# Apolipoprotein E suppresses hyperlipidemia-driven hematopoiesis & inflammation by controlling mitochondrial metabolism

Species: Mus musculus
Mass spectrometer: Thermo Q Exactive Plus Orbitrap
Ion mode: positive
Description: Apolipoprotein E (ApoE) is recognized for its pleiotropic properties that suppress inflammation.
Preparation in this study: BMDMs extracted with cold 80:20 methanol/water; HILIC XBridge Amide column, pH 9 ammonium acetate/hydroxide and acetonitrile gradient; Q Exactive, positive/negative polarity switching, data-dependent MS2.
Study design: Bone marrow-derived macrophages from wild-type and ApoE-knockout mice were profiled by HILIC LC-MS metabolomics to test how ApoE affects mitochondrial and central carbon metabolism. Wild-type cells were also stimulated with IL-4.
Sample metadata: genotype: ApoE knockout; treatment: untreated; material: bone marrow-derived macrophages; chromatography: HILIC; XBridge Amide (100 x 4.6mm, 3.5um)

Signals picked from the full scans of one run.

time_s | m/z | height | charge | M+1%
6 | 210.1811 | 1.8e5 | - | -
6 | 112.0887 | 3.1e4 | - | -
8 | 185.1648 | 3.7e5 | - | -
10 | 238.2276 | 9.5e5 | 1 | 16
22 | 276.1013 | 2.9e4 | - | -
25 | 121.9744 | 7.4e4 | - | -
39 | 81.0423 | 5.8e4 | - | -
41 | 118.0863 | 1.1e6 | - | -
44 | 300.1213 | 3.7e4 | - | -
46 | 83.0674 | 2.8e4 | - | -
48 | 79.9922 | 2.7e4 | - | -
50 | 445.2326 | 1.7e5 | - | -
50 | 425.1355 | 5.2e4 | - | -
51 | 84.0574 | 1.2e5 | - | -
57 | 83.0684 | 2.8e4 | - | -
62 | 83.0683 | 2.9e4 | - | -
67 | 229.1409 | 5.7e4 | - | -
72 | 245.1149 | 6.0e4 | - | -
72 | 79.9921 | 2.7e4 | - | -
83 | 262.9815 | 5.0e4 | - | -
83 | 721.5049 | 3.4e4 | 1 | 56
83 | 207.0809 | 2.8e4 | - | -
85 | 122.0812 | 8.7e5 | - | -
85 | 473.2642 | 2.8e4 | - | -
90 | 83.0580 | 1.2e5 | - | -
98 | 440.3579 | 2.8e4 | - | -
100 | 83.0521 | 3.0e4 | - | -
100 | 396.3316 | 2.8e4 | - | -
102 | 484.3839 | 3.4e4 | - | -
102 | 352.3054 | 2.8e4 | - | -
104 | 357.2606 | 2.7e4 | - | -
109 | 83.0690 | 3.6e4 | - | -
114 | 346.3311 | 2.1e5 | 1 | 23
114 | 374.3625 | 5.6e4 | - | -
117 | 372.3468 | 5.8e4 | - | -
121 | 170.8543 | 6.0e4 | - | -
124 | 330.3363 | 1.3e5 | 1 | 22
124 | 356.3519 | 1.1e5 | 1 | 27
124 | 274.2740 | 8.9e4 | 1 | 24
124 | 358.3677 | 5.0e4 | - | -
